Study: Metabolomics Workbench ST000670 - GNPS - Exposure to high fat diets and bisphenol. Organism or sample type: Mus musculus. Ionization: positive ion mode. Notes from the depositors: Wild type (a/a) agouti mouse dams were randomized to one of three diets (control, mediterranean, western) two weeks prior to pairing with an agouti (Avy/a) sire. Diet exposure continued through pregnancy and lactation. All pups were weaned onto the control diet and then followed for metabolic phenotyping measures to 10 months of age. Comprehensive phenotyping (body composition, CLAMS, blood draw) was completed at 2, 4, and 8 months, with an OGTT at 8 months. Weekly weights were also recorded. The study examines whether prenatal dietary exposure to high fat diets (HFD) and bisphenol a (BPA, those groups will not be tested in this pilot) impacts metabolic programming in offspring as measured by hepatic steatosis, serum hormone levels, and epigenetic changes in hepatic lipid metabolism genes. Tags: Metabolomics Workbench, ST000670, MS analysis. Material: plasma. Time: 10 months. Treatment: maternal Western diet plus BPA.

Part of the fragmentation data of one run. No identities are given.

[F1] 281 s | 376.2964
30-100% | 341.303
5-30% | 71.086

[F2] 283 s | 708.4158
30-100% | 708.415
5-30% | 88.114	643.294
0-5% | 621.311	706.149

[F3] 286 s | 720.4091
30-100% | 679.363	720.414
5-30% | 621.311
0-5% | 100.113

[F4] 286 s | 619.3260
30-100% | 509.186	565.245
5-30% | 223.051	271.206	279.113	335.179	397.061	453.123
0-5% | 159.083	193.042	241.064	297.127

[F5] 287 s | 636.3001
30-100% | 509.185	565.247	621.308
5-30% | 215.147	223.051	271.203	279.113	335.182	433.155	453.123	620.474
0-5% | 241.064	397.056	507.567

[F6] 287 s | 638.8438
30-100% | 509.184	565.248	566.251	621.309	622.313
5-30% | 223.052	271.206	279.115	335.178	336.181	453.123	454.127	510.188
0-5% | 397.061

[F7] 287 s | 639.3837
30-100% | 510.188	566.250	622.312
5-30% | 223.052	279.115	280.118	335.178	336.181	453.123	454.126	509.185	565.247	621.311	623.940

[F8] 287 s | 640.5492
30-100% | 623.317
5-30% | 454.127	510.190	511.193	566.252	567.256	622.314
0-5% | 223.052	224.055	279.115	280.118	336.182	455.130	509.185

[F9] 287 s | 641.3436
30-100% | 624.321
5-30% | 454.126	455.130	510.189	511.192	512.195	567.254	568.257	623.316	641.347
0-5% | 223.052	224.055	280.118	337.184

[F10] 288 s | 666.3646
30-100% | 621.311	666.369
5-30% | 509.185	565.247	624.319
0-5% | 433.154	453.122

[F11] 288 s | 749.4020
30-100% | 621.309	722.427
5-30% | 129.102	509.184	749.410
0-5% | 87.055	433.153	453.124	565.244	643.286

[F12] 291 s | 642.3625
30-100% | 625.322
5-30% | 512.194	513.195	568.256	569.259	624.318
0-5% | 456.130	457.136	511.191

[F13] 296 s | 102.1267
30-100% | 60.046	102.128
5-30% | 60.058	60.083
0-5% | 58.064	60.092

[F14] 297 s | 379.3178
30-100% | 339.346	379.318
5-30% | 169.100	195.019	292.979	322.212	322.318
0-5% | 279.000

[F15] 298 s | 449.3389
30-100% | 59.062	413.266	419.312	449.334
5-30% | 149.022	275.164	301.141	419.355
0-5% | 413.288

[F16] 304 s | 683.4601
30-100% | 621.312	683.465
5-30% | 59.062	565.254	623.314	643.291
0-5% | 223.056	271.204	279.111	453.122	453.150	509.190	622.297	623.450

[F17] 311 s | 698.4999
30-100% | 608.463	639.453	643.291
5-30% | 119.086	239.236	385.295	501.354	515.462	519.370	590.454	638.449	653.442	656.167
0-5% | 514.459

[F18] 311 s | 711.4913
30-100% | 698.524	711.495
5-30% | 515.462	519.369	608.464	639.452	643.286	656.164
0-5% | 59.062	385.297	514.460	651.145	653.444	698.181

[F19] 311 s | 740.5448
30-100% | 698.522	711.494	740.538
5-30% | 88.112	350.337	501.363	515.465	608.458	639.454	651.142	698.483	711.146	711.443
0-5% | 643.269

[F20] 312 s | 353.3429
30-100% | 69.071	167.033	313.140	313.169	353.340
5-30% | 149.024	149.036	226.987
0-5% | 59.065

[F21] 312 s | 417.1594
30-100% | 149.022	150.026	151.028	391.283	393.290	393.334	417.162
5-30% | 147.114	165.047	167.036	191.063	279.154	335.173	361.093

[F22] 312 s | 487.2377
30-100% | 417.159
5-30% | 147.019	147.115	165.027	305.031	361.101	393.331	417.223	487.236
0-5% | 159.022	229.003	335.191	391.274	393.299

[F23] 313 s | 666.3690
30-100% | 621.307	666.367
5-30% | 363.170	417.159	475.296	509.180	565.248
0-5% | 251.042	279.119	393.330	453.120	487.219	608.467	621.355

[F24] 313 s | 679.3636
30-100% | 621.306	666.368	679.361
5-30% | 59.063
0-5% | 223.050	417.161	433.151	453.127	509.185	565.246	608.457	619.186	619.212	677.187

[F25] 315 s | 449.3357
30-100% | 59.062	352.359	449.337
0-5% | 352.284

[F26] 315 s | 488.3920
30-100% | 327.254	352.357	449.338	488.391
5-30% | 57.071	299.221	355.287	417.151	418.167	449.363
0-5% | 274.980	361.102	430.382	449.275

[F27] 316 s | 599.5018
30-100% | 599.501
5-30% | 313.267	313.280	327.253	488.235	488.356	488.398
0-5% | 167.151	299.231	352.358	417.154	418.162	449.339	570.142

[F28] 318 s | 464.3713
30-100% | 458.422
5-30% | 174.149	325.311	391.281	436.339
0-5% | 149.022	156.138	279.157	446.389	458.334	464.371

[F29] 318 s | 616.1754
30-100% | 458.419	616.176
5-30% | 325.310	391.286	436.341	440.411	557.168	571.345
0-5% | 174.150	325.329	464.364

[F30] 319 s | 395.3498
30-100% | 395.347
5-30% | 350.329	353.225

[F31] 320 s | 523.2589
30-100% | 159.079	523.260
5-30% | 131.085	159.020	215.081	253.122	413.266	478.388
0-5% | 107.050	131.049	144.056	147.082	301.137	413.404

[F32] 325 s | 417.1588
30-100% | 366.373	417.160
5-30% | 147.116	331.337	349.348	352.366	361.096	411.422
0-5% | 57.071	223.054	279.094	335.183	349.334	366.348

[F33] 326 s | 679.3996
30-100% | 653.441
5-30% | 621.345	670.469	679.393
0-5% | 59.063	119.085	340.357	385.296	519.369	533.342

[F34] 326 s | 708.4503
30-100% | 653.440	698.498	708.447
5-30% | 88.112
0-5% | 119.085	385.291	519.363	621.342	656.165	670.471	679.365	679.403

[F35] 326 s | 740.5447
30-100% | 711.494	740.546
5-30% | 88.112	698.501
0-5% | 653.444	708.431	708.458

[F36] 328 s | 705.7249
30-100% | 184.073	701.556
5-30% | 340.358	366.373
0-5% | 675.418	705.731

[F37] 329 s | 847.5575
30-100% | 786.602	847.563
5-30% | 184.073	219.173	552.342	705.530	770.509	830.525
0-5% | 313.275	574.259	575.514	701.562	786.499	787.537

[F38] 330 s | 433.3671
30-100% | 413.265	431.380	433.366
5-30% | 149.021	165.093	166.092	167.070	307.301	391.285	431.352
0-5% | 127.072	137.098	176.116

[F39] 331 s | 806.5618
30-100% | 184.073	778.232	778.538	806.565
5-30% | 355.071	357.069	371.098	372.104	373.099	689.558	704.524	743.195
0-5% | 616.178	779.227

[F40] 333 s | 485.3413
30-100% | 264.268	464.444	485.347
5-30% | 59.063	252.264	282.280	446.446	482.354	482.447
0-5% | 133.080	282.267	283.170	446.431	482.482

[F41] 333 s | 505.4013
30-100% | 59.062	429.375	492.432
5-30% | 407.345	447.342	464.449	485.351	492.386	492.405
0-5% | 264.267	419.232	475.309	485.293

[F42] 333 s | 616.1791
30-100% | 616.176
5-30% | 504.441	505.440	557.163
0-5% | 429.370	447.341	469.365	492.407	492.440	498.139	504.404	505.335	505.389	557.189

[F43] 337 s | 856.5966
30-100% | 754.538	774.564
5-30% | 184.073	856.588
0-5% | 578.521	774.489	774.513

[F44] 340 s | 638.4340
30-100% | 88.113	439.201	495.266	551.327	609.380	621.309	638.435
5-30% | 223.050	327.075	383.142	509.188	565.247	609.471	611.400

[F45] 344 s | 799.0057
30-100% | 554.514	572.522	734.574
5-30% | 149.023	184.073	282.277	391.284	392.289	536.500
0-5% | 167.036	264.268	279.164	616.170	734.477

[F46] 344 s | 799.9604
30-100% | 149.023	184.072	219.173	391.285	392.287	572.534	734.577
5-30% | 279.157	352.346	393.293	554.534	616.502	783.531	784.518

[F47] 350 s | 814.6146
30-100% | 756.557
5-30% | 184.073	814.609

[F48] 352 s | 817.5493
30-100% | 804.553
5-30% | 184.073	219.173	778.535	817.546
0-5% | 179.106	595.467	719.454	725.554	730.542	744.452	759.560

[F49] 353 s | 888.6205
30-100% | 603.534	830.570
5-30% | 184.073	628.536	854.566	863.563	880.597	888.621
0-5% | 341.304	627.536	852.542

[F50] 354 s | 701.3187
30-100% | 184.072
5-30% | 531.390	659.192	684.484
0-5% | 120.095

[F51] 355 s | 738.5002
30-100% | 184.073	597.488	703.575
5-30% | 125.000
0-5% | 311.259	685.562

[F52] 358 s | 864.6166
30-100% | 806.571
5-30% | 184.073	645.487	769.479	828.550	864.624

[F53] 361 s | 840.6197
30-100% | 782.570
5-30% | 184.073	840.622

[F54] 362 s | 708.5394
30-100% | 184.073	706.535	708.545
5-30% | 185.076
0-5% | 186.077

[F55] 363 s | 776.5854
30-100% | 768.551	776.579
5-30% | 184.073
0-5% | 604.538	635.501	709.463	725.552

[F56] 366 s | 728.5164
30-100% | 728.522
5-30% | 359.029	545.461	545.505	669.448	669.500
0-5% | 146.981	184.074	342.998	429.090	445.122	462.144	523.472	683.471

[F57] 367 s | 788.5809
30-100% | 778.537	788.581
5-30% | 595.468	719.461	766.539
0-5% | 184.073	573.487	728.578

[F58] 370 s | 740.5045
30-100% | 184.074	599.504	732.554
5-30% | 681.500
0-5% | 59.062	557.508

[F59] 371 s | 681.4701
30-100% | 119.085	681.468
0-5% | 91.054

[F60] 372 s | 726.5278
30-100% | 264.269	520.507	681.471	682.560
5-30% | 252.267	282.279	502.498	538.525	683.480	698.502	700.571	726.530
0-5% | 119.086	490.504

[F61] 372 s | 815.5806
30-100% | 806.569	807.572
5-30% | 184.072	682.561	726.530	808.575
0-5% | 185.075	520.511	681.470

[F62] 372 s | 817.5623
30-100% | 806.568	807.573
5-30% | 184.073	759.572	769.480	808.581	815.556
0-5% | 645.487	770.490

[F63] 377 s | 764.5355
30-100% | 579.536	623.504	764.531
5-30% | 184.074
0-5% | 758.571

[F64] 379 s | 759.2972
30-100% | 184.073
5-30% | 125.000	184.960	185.075	757.143
0-5% | 86.098	184.850	184.863	496.340	497.343

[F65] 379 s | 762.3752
30-100% | 184.074	759.573
5-30% | 185.077	186.078
0-5% | 125.000	187.081

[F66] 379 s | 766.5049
30-100% | 184.073	580.538	758.570	762.583
5-30% | 185.077	186.077	579.534	581.541	625.511	759.578	761.580
0-5% | 623.496	624.508	749.558

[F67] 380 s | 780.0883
30-100% | 579.535
5-30% | 184.073	597.485	721.478	758.569	759.576	760.576
0-5% | 146.981	327.290	575.502

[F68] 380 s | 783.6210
30-100% | 184.074	185.076
5-30% | 781.065
0-5% | 125.000	184.961	780.553

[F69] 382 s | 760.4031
30-100% | 184.074	185.077
5-30% | 186.078	579.537	758.143
0-5% | 125.000

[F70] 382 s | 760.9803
30-100% | 184.074
5-30% | 185.077	186.078
0-5% | 125.000	758.141

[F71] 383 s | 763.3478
30-100% | 184.074	761.579
5-30% | 185.077	186.078
0-5% | 187.082

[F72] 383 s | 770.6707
30-100% | 581.542
5-30% | 184.073	579.535	580.538	753.555	759.575	761.581	763.586
0-5% | 758.569	760.578

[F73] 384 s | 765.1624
30-100% | 579.535	580.537
5-30% | 623.504	624.507
0-5% | 748.539

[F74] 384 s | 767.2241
30-100% | 758.570
5-30% | 184.073	579.534	580.538	759.573	765.544
0-5% | 624.507

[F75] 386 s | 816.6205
30-100% | 184.073	758.570	810.593
5-30% | 185.076	808.585	816.621
0-5% | 186.079

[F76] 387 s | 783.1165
30-100% | 184.074
5-30% | 185.076	599.505
0-5% | 124.999	740.524	780.552	781.064	781.559

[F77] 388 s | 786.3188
30-100% | 184.074
5-30% | 185.077	186.078	784.073
0-5% | 125.000	783.576

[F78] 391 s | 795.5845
30-100% | 579.536	790.575
5-30% | 184.073	778.564	784.588	785.588	795.585
0-5% | 623.502	649.521	747.499

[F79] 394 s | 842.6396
30-100% | 784.586
5-30% | 184.073	796.584	842.637

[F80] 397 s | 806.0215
30-100% | 184.073	786.594
5-30% | 185.077	623.503	747.495	784.585	785.588
0-5% | 186.078	601.523

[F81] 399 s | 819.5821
30-100% | 184.073	811.603
5-30% | 185.077	808.584
0-5% | 636.504	760.500	809.592	810.600

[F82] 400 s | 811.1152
30-100% | 184.074
5-30% | 185.077	772.588
0-5% | 124.999	809.004

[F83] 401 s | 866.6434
30-100% | 184.074	808.587	835.607
5-30% | 866.644
0-5% | 185.076

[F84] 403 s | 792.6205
30-100% | 184.074	651.536	734.570	768.591
0-5% | 627.532	733.507	760.587	784.587

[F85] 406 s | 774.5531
30-100% | 184.073	760.585
5-30% | 125.000	185.077	385.274	390.276
0-5% | 186.078	496.342	577.519	633.523	772.590

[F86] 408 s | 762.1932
30-100% | 184.074
5-30% | 185.076	186.078	758.569
0-5% | 125.000	760.148

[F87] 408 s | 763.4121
30-100% | 184.074	185.077
5-30% | 186.078	761.586
0-5% | 761.151

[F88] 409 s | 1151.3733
30-100% | 760.585	782.567	822.600
5-30% | 184.073	761.588	783.571	794.605
0-5% | 723.493

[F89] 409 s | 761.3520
30-100% | 184.073	185.076
5-30% | 125.000	184.961	759.152
0-5% | 86.097	184.850	497.343

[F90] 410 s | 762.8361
30-100% | 184.073	185.076
5-30% | 186.078	760.149
0-5% | 125.000

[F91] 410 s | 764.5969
30-100% | 762.591	764.598
5-30% | 184.073	185.076	186.077	579.535
0-5% | 125.000	187.081	762.154
